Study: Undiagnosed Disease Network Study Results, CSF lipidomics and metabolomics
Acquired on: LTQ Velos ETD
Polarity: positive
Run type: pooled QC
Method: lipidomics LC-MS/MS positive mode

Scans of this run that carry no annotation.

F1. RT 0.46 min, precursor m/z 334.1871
strong (>30%): 97.030 101.134 115.088 171.124 317.099
medium (5-30%): 109.086 113.062 123.110 149.069 157.149 167.109 169.135 299.027 316.179

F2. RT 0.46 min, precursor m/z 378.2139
strong (>30%): 97.065 99.044 111.081 115.075 123.081 131.071 141.091 239.000 354.923 360.109 360.228
medium (5-30%): 136.965 196.113 235.026

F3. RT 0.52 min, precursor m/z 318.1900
strong (>30%): 157.049 301.138
medium (5-30%): 95.068 97.114 99.006 109.103 113.071 115.077 169.070 243.028 283.140 300.298
weak (<5%): 143.084 183.149

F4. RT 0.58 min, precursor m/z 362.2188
strong (>30%): 345.139
medium (5-30%): 97.073 99.070 111.144 113.083 115.078 123.135 157.132 285.211 302.101 327.178 344.406
weak (<5%): 303.175 317.366

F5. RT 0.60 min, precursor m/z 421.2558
strong (>30%): 403.242
medium (5-30%): 263.128 291.229 321.312 333.114 345.326 347.169 359.298 361.199 363.175 375.254 377.167 385.260 404.255

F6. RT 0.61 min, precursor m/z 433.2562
strong (>30%): 98.984
medium (5-30%): 116.972 119.994 187.214 208.955 210.951 218.155 266.059 275.137 313.132 369.199 431.206

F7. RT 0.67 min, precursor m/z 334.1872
strong (>30%): 97.060 99.054 101.141 171.186 316.255 317.149
medium (5-30%): 109.044 115.047 149.081 157.149 167.142 169.168 257.098 299.247

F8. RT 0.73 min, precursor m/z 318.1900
strong (>30%): 157.051 301.146
medium (5-30%): 97.128 99.127 115.092 127.170 169.054 243.172 283.096 300.230
weak (<5%): 101.068 113.106 125.122 143.052

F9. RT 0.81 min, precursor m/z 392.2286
strong (>30%): 99.126 149.119 150.096 280.218 357.291 374.146 375.179
medium (5-30%): 157.127 279.142 305.279 307.093 333.024 334.121 356.368

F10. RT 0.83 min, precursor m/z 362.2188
strong (>30%): 345.161 362.216
medium (5-30%): 97.107 99.075 101.081 113.079 115.088 157.101 285.115 299.181 305.370 327.150 344.217
weak (<5%): 303.230

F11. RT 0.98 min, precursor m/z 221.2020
strong (>30%): 175.186 203.203
medium (5-30%): 121.118 123.151 125.009 133.167 135.086 137.109 147.055 161.143 163.137 165.210 179.128 193.093

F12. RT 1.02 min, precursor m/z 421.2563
strong (>30%): 403.222
medium (5-30%): 123.142 277.098 291.228 301.243 307.176 333.284 361.213 362.321 363.230 375.280 377.213 385.226 404.234

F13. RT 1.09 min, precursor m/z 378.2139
strong (>30%): 91.082 97.065 99.044 100.090 113.060 115.075 120.881 123.081 131.069 135.118 141.091 172.006 354.924 360.181

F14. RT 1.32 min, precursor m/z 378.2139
strong (>30%): 97.065 99.044 101.060 109.065 113.060 115.077 123.081 141.091 142.100 158.144 232.176 241.994 277.052 341.302

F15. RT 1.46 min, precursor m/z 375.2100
strong (>30%): 357.148 358.142 375.205
medium (5-30%): 123.010 287.090 298.259 315.065 317.174 319.066 329.240 331.201 339.137 340.232 359.131

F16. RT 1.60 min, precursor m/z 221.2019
strong (>30%): 203.141
medium (5-30%): 133.120 159.169 161.147 163.055 165.083 175.165 177.160 179.166 185.205 193.191 204.059
weak (<5%): 113.111 151.132

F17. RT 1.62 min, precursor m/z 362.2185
strong (>30%): 345.152
medium (5-30%): 97.068 99.053 113.006 124.969 157.088 299.274 305.178 327.214 344.289
weak (<5%): 101.099 285.181 302.120 303.148

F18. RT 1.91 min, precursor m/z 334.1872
strong (>30%): 101.073 169.059 171.136 316.211 317.111
medium (5-30%): 97.125 99.063 111.076 113.073 115.147 149.095 157.115 167.183 299.214

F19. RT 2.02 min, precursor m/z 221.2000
strong (>30%): 175.186 203.097
medium (5-30%): 109.093 123.099 125.048 159.202 161.163 163.076 165.134 177.135 179.160 193.175
weak (<5%): 135.151 180.115

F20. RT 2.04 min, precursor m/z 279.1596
strong (>30%): 205.067 261.170
medium (5-30%): 149.022 177.192 219.164 221.204 233.142 243.240
weak (<5%): 139.144 167.183 191.209 223.196 235.172 237.179

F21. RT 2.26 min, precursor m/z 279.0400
strong (>30%): 183.108 197.103 201.082 215.098 247.053 261.071
medium (5-30%): 229.052 236.189 243.061
weak (<5%): 195.173 205.073

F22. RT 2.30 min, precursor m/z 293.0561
strong (>30%): 197.034 215.023 260.977 275.020
medium (5-30%): 243.010

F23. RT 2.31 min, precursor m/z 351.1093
strong (>30%): 210.136 211.210 253.097 332.278 333.295
medium (5-30%): 162.916 171.117 293.120 305.346 308.185 315.169 319.095 323.233 331.335

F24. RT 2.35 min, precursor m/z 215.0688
strong (>30%): 119.055
medium (5-30%): 71.041 83.108 97.034 101.084 165.011 197.017
weak (<5%): 137.078 183.164 185.077

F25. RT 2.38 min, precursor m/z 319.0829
strong (>30%): 301.221 302.241
medium (5-30%): 121.158 155.137 168.953 205.984 221.125 233.221 259.110 261.133 271.190 277.159 287.161 291.206

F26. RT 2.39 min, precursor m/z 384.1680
strong (>30%): 114.071
medium (5-30%): 271.094 366.361 367.198
weak (<5%): 253.188 324.218 326.219 376.037

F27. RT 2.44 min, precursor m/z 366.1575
strong (>30%): 114.028 253.057
weak (<5%): 321.121 348.234

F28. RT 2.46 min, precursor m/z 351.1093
strong (>30%): 193.095 275.099 293.091 318.105
medium (5-30%): 163.119 165.898 171.120 192.096 210.130 211.964 274.097 276.100 291.063 319.106

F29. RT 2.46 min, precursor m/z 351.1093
strong (>30%): 193.130 210.182 211.191 291.068 293.103 333.347
medium (5-30%): 171.109 237.169 238.158 249.280 263.172 275.208 304.215 334.342

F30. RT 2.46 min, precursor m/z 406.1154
strong (>30%): 114.067 136.049 293.091
medium (5-30%): 236.137 237.050
weak (<5%): 154.121 275.081 346.210 373.166
